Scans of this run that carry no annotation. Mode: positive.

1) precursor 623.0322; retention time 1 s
623.0314=10000
540.0060=9140
477.9895=3246
558.0169=3090
475.9948=2219
393.9702=2037
455.9850=1658
413.9778=1299
415.9710=1215
541.0079=1159
331.9539=1083
351.9598=748
457.9845=524
289.9410=418
373.9652=402
478.9898=395
353.9547=383
287.9477=364

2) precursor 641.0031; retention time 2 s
602.0234=10000
603.0278=1891
622.0320=1824
641.0060=1736
248.9807=1124
582.0155=1112
313.1091=801
328.9597=790

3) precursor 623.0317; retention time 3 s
623.0320=10000
540.0060=9672
477.9892=3716
558.0164=3273
475.9931=2090
393.9704=2087
455.9852=1645
413.9771=1279
331.9542=1090
541.0074=1088
415.9724=1067
351.9599=725
457.9844=720
289.9418=631
478.9855=438
353.9567=422
559.0164=415
290.9275=409

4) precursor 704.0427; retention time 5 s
644.0087=10000
602.0186=2781
645.0137=1295
603.0378=777
622.0200=580

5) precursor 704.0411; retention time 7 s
644.0103=10000
602.0288=1740
645.0157=1440
582.0091=915
685.9658=479
622.0416=469
561.9929=417
439.0815=346

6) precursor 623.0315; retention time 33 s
623.0324=10000
540.0057=9403
477.9890=3553
558.0157=3266
393.9691=1990
475.9933=1979
455.9868=1866
413.9766=1288
415.9725=1116
541.0063=1092
331.9536=981
289.9434=580
351.9593=555
457.9843=530
353.9571=458
559.0186=399
287.9484=388
269.9360=385

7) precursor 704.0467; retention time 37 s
644.0089=10000
602.0220=1716
645.0275=1127
582.0162=567
229.1042=502
677.9945=495

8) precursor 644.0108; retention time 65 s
644.0170=10000
602.0182=2612
589.9998=674
540.0073=612
214.0789=581
517.9665=512

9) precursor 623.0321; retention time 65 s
623.0333=10000
540.0077=9152
477.9913=3748
558.0178=2999
393.9703=1929
475.9951=1863
455.9891=1770
415.9731=1270
413.9779=1209
331.9544=1112
541.0108=1007
351.9607=693
353.9547=598
289.9460=521
457.9879=459
478.9889=434
559.0222=408
290.9293=397

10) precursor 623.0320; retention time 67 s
623.0318=10000
540.0059=9944
477.9898=3751
558.0172=3085
475.9926=2224
393.9707=1828
455.9882=1748
413.9773=1295
541.0080=1083
415.9717=1080
331.9533=1021
351.9599=728
289.9421=593
457.9848=536
353.9561=446
559.0190=431
333.9500=394

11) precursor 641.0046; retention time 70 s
602.0231=10000
603.0238=1172
460.0088=862

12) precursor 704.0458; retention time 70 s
644.0104=10000
645.0214=2217
602.0255=1882
603.0460=614
582.0062=539
125.9927=464

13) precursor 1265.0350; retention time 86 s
644.0123=10000
645.0056=1810
622.0438=1152
646.0143=627
798.6239=462

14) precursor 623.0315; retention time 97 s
623.0320=10000
540.0063=9347
477.9895=3536
558.0184=2857
393.9708=2030
475.9943=2025
455.9883=1509
413.9776=1402
541.0078=1236
415.9731=1045
331.9541=910
351.9597=834
289.9431=592
457.9837=552
395.9671=450
291.9386=425
269.9369=420
329.9562=391

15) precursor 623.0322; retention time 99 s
540.0053=10000
623.0316=9514
477.9886=3531
558.0168=2873
475.9928=2023
393.9705=1992
455.9870=1819
413.9780=1285
415.9704=1216
541.0099=1023
331.9550=911
351.9604=790
289.9436=597
287.9475=501
457.9826=452
290.9286=435
353.9565=433
291.9385=428

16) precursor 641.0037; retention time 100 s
602.0270=10000
603.0355=1871
641.0053=1411
540.0024=1365
637.9620=1135
165.0900=1028

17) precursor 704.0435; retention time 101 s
644.0123=10000
602.0248=1775
645.0200=865
622.0143=660
685.9969=542
582.0062=461

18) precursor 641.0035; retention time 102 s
602.0250=10000
603.0247=3591
381.8952=1313
641.0008=1273

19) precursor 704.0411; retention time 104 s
644.0115=10000
602.0278=2323
645.0208=1211
455.9717=476

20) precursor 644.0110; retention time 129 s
644.0142=10000
602.0239=4951
639.9748=1115
582.0140=898
480.9809=782
250.9410=641
218.8894=624
536.0057=582
532.8220=549

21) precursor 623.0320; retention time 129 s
623.0309=10000
540.0055=9707
477.9900=3334
558.0164=3236
475.9946=1880
393.9711=1779
455.9869=1776
413.9768=1537
415.9720=1319
541.0081=1155
331.9535=1140
289.9435=559
457.9846=524
351.9616=522
395.9664=433
478.9886=400
559.0192=372

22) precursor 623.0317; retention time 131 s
540.0063=10000
623.0327=9793
477.9902=3724
558.0168=3407
393.9718=2244
475.9944=2192
455.9865=2045
415.9723=1485
541.0081=1429
413.9776=1390
331.9539=1241
351.9616=748
457.9843=723
289.9427=658
353.9547=511
333.9485=475
478.9889=458
395.9667=448

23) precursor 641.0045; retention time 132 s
602.0241=10000
603.0256=1453
518.0067=1360
619.9663=917
540.0139=865
640.9984=742
551.1384=710
564.8238=710

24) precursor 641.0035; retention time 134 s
602.0283=10000
603.0264=1971
641.0020=1666
582.0165=724
289.0204=657
301.1049=657

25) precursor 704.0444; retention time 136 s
644.0132=10000
602.0220=2380
645.0074=969
582.0203=861
446.3496=760
646.0062=597
685.9614=581
341.2137=574
427.1126=566
603.0157=566
647.0614=551
321.0487=527

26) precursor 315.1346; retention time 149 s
255.1106=10000
256.1161=2002
315.1340=1987
227.1201=1644
251.1192=1217
267.1042=536
228.1291=495
202.9960=488
229.1348=468
225.0388=461

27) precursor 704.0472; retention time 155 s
644.0088=10000
602.0189=1543
622.0274=712
550.9145=606
645.0334=571

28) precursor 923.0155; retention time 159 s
301.0739=10000
923.0109=4522
302.0753=1440
303.0739=823
789.9801=316
622.0358=298
301.1352=209
644.0065=209

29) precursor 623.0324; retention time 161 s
540.0060=10000
623.0317=9750
477.9894=3887
558.0157=3490
475.9937=2366
393.9714=1905
455.9874=1822
413.9780=1467
415.9725=1447
541.0091=1315
331.9535=956
351.9588=915
289.9431=672
457.9833=648
478.9876=517
353.9548=508
269.9383=475
290.9283=440

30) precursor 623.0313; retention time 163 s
623.0327=10000
540.0063=9748
477.9897=3223
558.0164=2796
475.9929=2170
393.9709=1919
455.9889=1779
415.9739=1204
413.9771=1201
541.0095=1071
331.9534=908
351.9604=754
457.9838=635
289.9430=460
353.9560=459
269.9386=457
290.9278=454
287.9455=396

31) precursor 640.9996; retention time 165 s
602.0221=10000
582.0264=2683
603.0297=1522
518.0101=1183
509.6672=880
191.1185=800
393.9731=800
342.9148=756
444.5442=756
466.0147=756

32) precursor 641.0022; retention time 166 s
602.0224=10000
641.0118=3408
603.0292=2698
582.0204=2069

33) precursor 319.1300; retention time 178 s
256.0960=10000
228.1008=3025
214.0883=2037
200.1138=1810
196.0795=1262
120.0436=1229
136.0765=1169
302.1036=1075
200.0707=982
186.0895=975
146.0563=862
210.0968=801
227.1146=795
273.1246=795
284.0919=782
257.0996=768
172.0780=742
215.0898=701

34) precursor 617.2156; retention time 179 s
126.1281=10000
377.1829=4956
540.0018=4414
379.1839=2109
477.9878=1852
378.1877=1285
553.2240=1124
602.0099=857
204.9704=817
413.9811=817
455.9943=784
248.9686=776
393.9724=776
475.9859=712
269.9394=695
285.9522=695
442.6561=663
415.9672=638

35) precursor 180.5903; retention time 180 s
163.0652=10000
175.0711=6870
131.9723=6768
155.0625=6567
97.9685=5200
129.9772=5200
141.9622=4797
163.0453=4697
136.0532=4597
154.0725=4443
174.0738=3889
119.9510=3484
149.0240=3435

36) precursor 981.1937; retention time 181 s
360.1720=10000
316.1826=2141
361.1742=2130
317.1833=482
362.1770=268

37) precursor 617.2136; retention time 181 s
126.1279=10000
377.1853=8584
553.2156=3142
379.1835=2539
378.1869=1775
127.1298=1016
540.0055=820
555.2130=784
554.2145=704
617.2133=281
558.0110=249
361.1922=248
556.2198=247
393.9690=217
289.9453=210
415.9691=179
477.9859=172
455.9874=169

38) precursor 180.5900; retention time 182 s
131.9723=10000
136.0592=8955
163.0722=7563
162.0627=6606
141.9599=6523
155.0526=6523
97.9679=6436
113.9613=5825

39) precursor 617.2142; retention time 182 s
126.1275=10000
377.1837=7583
379.1812=1985
553.2158=1969
378.1854=971
555.2139=786
554.2180=767
127.1305=711
617.2127=316
380.1850=290
539.9986=186
556.2153=171
341.2103=166
305.1693=163
477.9849=140
343.1834=121
475.9867=110
361.1865=106

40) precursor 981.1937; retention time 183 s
360.1714=10000
361.1736=2478
316.1819=2141
362.1779=515
317.1856=279
245.1068=176

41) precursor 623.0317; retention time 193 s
540.0052=10000
623.0312=9889
477.9890=3428
558.0162=3009
393.9711=2306
475.9922=2143
455.9865=2051
413.9764=1429
415.9719=1336
541.0089=1200
331.9534=1084
351.9585=873
289.9418=730
457.9853=639
478.9870=503
290.9283=458
353.9567=435
395.9661=415

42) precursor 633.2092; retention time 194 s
126.1269=10000
170.1191=5693
393.1806=4907
377.1869=4360
569.2124=3503
305.1625=2106
571.2103=2075
395.1890=2043
633.2062=1528
394.1789=1459
359.1756=1349
227.1738=1302
570.2217=1116
187.1449=1084
379.1827=983
349.1890=928
553.2171=842
457.1793=788

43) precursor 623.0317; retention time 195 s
623.0323=10000
540.0062=9964
477.9894=3343
558.0167=3013
475.9954=2363
393.9700=2201
455.9870=1778
413.9779=1406
415.9724=1254
541.0110=1210
351.9589=997
331.9530=836
289.9434=658
457.9847=640
353.9538=492
395.9655=439
291.9380=431
373.9627=395

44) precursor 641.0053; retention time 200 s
602.0212=10000
603.0211=2432
267.1674=1259
517.9970=1187
166.0500=1130
604.0072=1102
582.0269=987

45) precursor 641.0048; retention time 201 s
602.0223=10000
603.0287=1650
641.0029=1417
562.0089=1407
455.9840=870
498.9666=870
539.9940=861
112.0201=800
637.9769=709
523.2263=688
630.1608=678

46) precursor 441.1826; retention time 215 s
126.1276=10000
441.1774=1180
127.1291=1022
377.1741=757
170.1210=630
196.1689=535
341.2336=450
359.2592=413
254.0876=408
275.0137=381
188.1246=365

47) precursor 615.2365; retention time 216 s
126.1283=10000
441.1806=3767
170.1189=1177
377.1820=958
442.1846=649
443.1706=469
353.1705=367
131.0331=336
171.1275=334
379.1764=291
127.1294=267
389.1111=264
360.0213=261
373.0608=261
289.1684=252
553.1994=246
339.9008=240
441.9268=240

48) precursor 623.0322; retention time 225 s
540.0061=10000
623.0318=9662
477.9901=3420
558.0175=3094
393.9710=2236
475.9947=2135
455.9878=2046
541.0098=1453
415.9724=1445
413.9765=1304
331.9537=1154
351.9595=943
289.9437=692
457.9838=600
478.9906=509
291.9399=505
353.9547=447
395.9664=439

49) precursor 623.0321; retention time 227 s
540.0063=10000
623.0322=9548
477.9894=3585
558.0164=3015
475.9941=2070
393.9703=1951
455.9876=1694
415.9731=1372
413.9774=1284
541.0084=1175
331.9540=1027
351.9586=743
289.9421=666
457.9838=587
329.9581=481
478.9887=451
373.9637=447
559.0174=447

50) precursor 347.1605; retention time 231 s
255.1118=10000
241.0962=8789
283.1064=2742
213.1030=2395
226.0743=2255
229.0998=2083
240.0891=2041
227.1179=1953
227.0791=1470
213.0655=1444
210.0890=1398
212.0987=1366
256.1152=1350
242.1048=1315
214.1042=1278
185.1049=1086
211.0914=966
242.0780=800

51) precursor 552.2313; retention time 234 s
429.2594=10000
148.0043=9072
411.2516=7305
335.2382=6802
447.2736=4751
500.2439=3962
482.2338=3726
393.2393=2773
460.2527=2377
430.2630=2191
518.2460=2046
336.2386=1852
536.2633=1780
478.2644=1683
448.2722=1433
501.2474=1351
375.2339=1288
461.2542=1259

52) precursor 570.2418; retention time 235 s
570.2422=10000
552.2314=687
534.2325=510
411.2513=464
429.2631=337
553.2298=292
148.0051=279
447.2766=279
516.2001=235
536.2610=209
532.1833=208
500.2537=200
482.2288=192
445.2141=166
518.2505=158
430.2637=157
498.1970=152
501.2401=144

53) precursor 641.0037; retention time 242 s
602.0215=10000
350.9317=1904
534.2109=1904
150.0349=1816
158.9102=1794
148.0045=1772
318.0012=1750
206.9740=1707
231.1804=1619
341.1078=1554
422.1612=1532
499.9881=1510
422.9842=1488
547.5241=1466

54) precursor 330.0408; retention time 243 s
158.9763=10000
160.9721=4590
256.0042=3130
258.0009=2189
186.9740=712
330.0432=484
188.9629=461
159.9780=418
257.0138=316
172.9578=231
299.0970=210
187.9905=195
115.9681=172
226.9726=170

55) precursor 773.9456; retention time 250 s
462.2669=10000
480.2778=3843
463.2697=2925
498.2882=2805
516.2984=1793
337.2524=1592
481.2804=1143
464.2691=807
499.2910=759
517.3022=570
208.0641=472
338.2561=427
482.2778=318
500.2916=267
319.2421=238
465.2695=190
518.3021=162
126.0231=126

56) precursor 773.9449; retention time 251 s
462.2669=10000
516.2983=4146
463.2704=2998
498.2877=2379
337.2525=2361
208.0638=1842
480.2779=1594
517.3015=1212
464.2685=888
499.2902=714
338.2563=623
481.2810=491
518.2996=386
500.2902=221
209.0670=152
465.2705=146
319.2426=134
482.2815=133

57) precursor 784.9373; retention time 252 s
538.2798=10000
462.2666=7446
516.2974=3223
539.2836=2856
463.2699=2118
498.2888=1958
337.2526=1680
208.0635=1508
480.2773=1320
520.2711=1265
517.3022=917
413.2640=914
540.2841=906
464.2688=834
431.2746=660
502.2598=591
499.2905=531
521.2719=466

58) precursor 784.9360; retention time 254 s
538.2801=10000
462.2668=8286
516.2986=3594
539.2839=2837
463.2707=2732
337.2514=1770
208.0633=1685
520.2710=1685
498.2877=1680
480.2768=1531
540.2814=1175
413.2658=1091
517.3055=989
502.2581=714
499.2913=677
464.2664=635
338.2545=627
431.2767=597

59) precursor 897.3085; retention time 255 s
462.2665=10000
208.0624=5449
337.2534=5088
463.2674=2959
464.2690=1440
338.2561=1365
498.2861=1045
210.0604=793
480.2780=729
213.1663=658
319.2436=511
382.0176=493
262.1187=421
465.2749=357
126.0215=316
516.3099=293
517.3002=293
227.1855=289

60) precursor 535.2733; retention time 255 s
462.2660=10000
208.0638=7690
337.2523=7632
484.2483=6768
148.0036=6299
413.2663=6191
502.2593=5977
431.2752=4705
500.2137=3359
518.2236=2834
463.2714=2351
520.2706=2241
338.2563=2007
395.2567=1967
126.0225=1327
501.2196=1194
464.2739=908
319.2446=842

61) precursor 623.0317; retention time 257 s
540.0060=10000
623.0314=9606
477.9897=3534
558.0157=3149
475.9936=2190
393.9702=2066
455.9865=2059
415.9709=1345
413.9756=1221
331.9534=1210
541.0089=1141
351.9595=735
457.9836=691
289.9434=584
353.9569=537
478.9901=522
269.9377=516
373.9650=457

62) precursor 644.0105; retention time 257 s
581.2393=10000
599.2512=4453
582.2474=3660
644.0080=3157
602.0259=2983
572.2520=1791
464.1819=1501
311.1370=1218
571.2583=1063
554.2520=799
297.1199=748
485.1889=599
538.2468=548
582.0044=548
466.1884=535
340.1132=509
166.0504=503
313.1575=490

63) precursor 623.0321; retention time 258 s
540.0061=10000
623.0320=9363
477.9897=3862
558.0170=3470
475.9935=2616
393.9704=2453
455.9878=2289
415.9720=1585
413.9776=1295
541.0062=1090
331.9541=993
351.9598=779
457.9829=665
289.9437=552
287.9481=503
353.9550=486
559.0195=472
373.9660=449

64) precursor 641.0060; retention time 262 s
602.0298=10000
581.2399=2712
603.0277=2529
606.2598=2069
593.6915=2023
396.9839=1770
270.0207=1678
599.2581=1655
213.0810=1632
620.2196=1586

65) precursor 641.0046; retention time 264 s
602.0229=10000
581.2305=5620
599.2602=2384
582.0174=2209
149.0313=1725
112.0406=1454
462.1877=1454
349.2226=1434
345.1507=1415
603.0499=1318
337.1195=1299

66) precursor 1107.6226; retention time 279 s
490.2986=10000
508.3088=6167
491.3041=4434
576.2952=1899
509.3142=1110
577.2885=993
492.2974=915
554.2815=915
510.3120=805
532.3062=759
385.1281=657
863.6884=618
841.3093=579
141.0862=540
1040.1765=540
1044.3085=524

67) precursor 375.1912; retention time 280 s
241.0983=10000
283.1076=4514
255.1134=2944
226.0742=2363
229.0991=1511
242.1002=1448
227.1166=1112
213.1043=1093
240.0932=1052
256.1161=598
199.1218=490
227.0771=382
212.0914=335
198.0769=329
211.0883=329
146.0594=288
284.1105=277
185.0767=271

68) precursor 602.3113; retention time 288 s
602.3087=10000
600.2960=1378
457.3368=670
522.7610=475
363.2917=458
263.0462=412
151.0995=406
151.9877=395
130.0468=389
213.1584=389
177.1219=383
558.2338=383
565.2460=383

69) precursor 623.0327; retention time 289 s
540.0054=10000
623.0315=9991
477.9892=4016
558.0159=3531
475.9930=2367
393.9706=2017
455.9871=1942
413.9772=1604
415.9721=1400
331.9525=1368
541.0102=1163
351.9601=917
289.9434=667
457.9832=590
287.9471=548
333.9511=499
269.9362=430
395.9671=390

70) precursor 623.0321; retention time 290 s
540.0063=10000
623.0322=9414
477.9904=4165
558.0153=3112
475.9935=2237
393.9714=2233
455.9868=1954
413.9764=1519
415.9733=1465
331.9550=1183
541.0085=1069
351.9600=922
457.9841=540
353.9544=497
478.9893=493
395.9663=455
289.9433=444
287.9468=413

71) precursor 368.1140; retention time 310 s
256.0042=10000
258.0007=6797
336.1441=5151
338.1619=2488
174.0912=2351
257.0048=1937
348.1806=1847
325.0940=1794
203.0909=1689
364.1777=1401
337.1484=1365
158.9778=1276
229.1078=1232
192.1022=1192
259.0036=1102
334.1511=1057
160.9740=852
189.0810=846

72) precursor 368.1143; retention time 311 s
256.0040=10000
257.9998=4998
336.1459=4036
174.0903=2083
203.0917=2007
338.1626=1810
348.1797=1698
158.9770=1310
337.1557=1307
146.0980=1301
364.1764=1212
192.1035=1121
200.1080=975
259.9988=975
189.0763=967
205.1072=950
326.0920=851
259.0081=812

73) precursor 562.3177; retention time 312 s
526.2918=10000
148.0038=7871
142.9385=5962
527.3069=2371
528.3152=1560
544.3093=911
201.1646=857
559.2701=710
255.2151=703
545.3270=664
230.9500=656
160.9439=610
359.2380=564
508.1180=556
205.1294=548
434.2180=548
290.0414=533

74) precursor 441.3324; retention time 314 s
441.3334=10000
95.0856=884
365.3162=458
254.2063=451
212.9567=426
341.1179=426

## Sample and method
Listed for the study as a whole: Alouatta sara, Amazona leucocephala, apteryx mantelli, Arapaima gigas
Instrument: maXis
Method: Kinetex Polar C18, qTOF maXis, positive mode
Extract: methanol, 6x diluted
Data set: FB-IIN-GNPS Bile acids animal extracts 88 pos
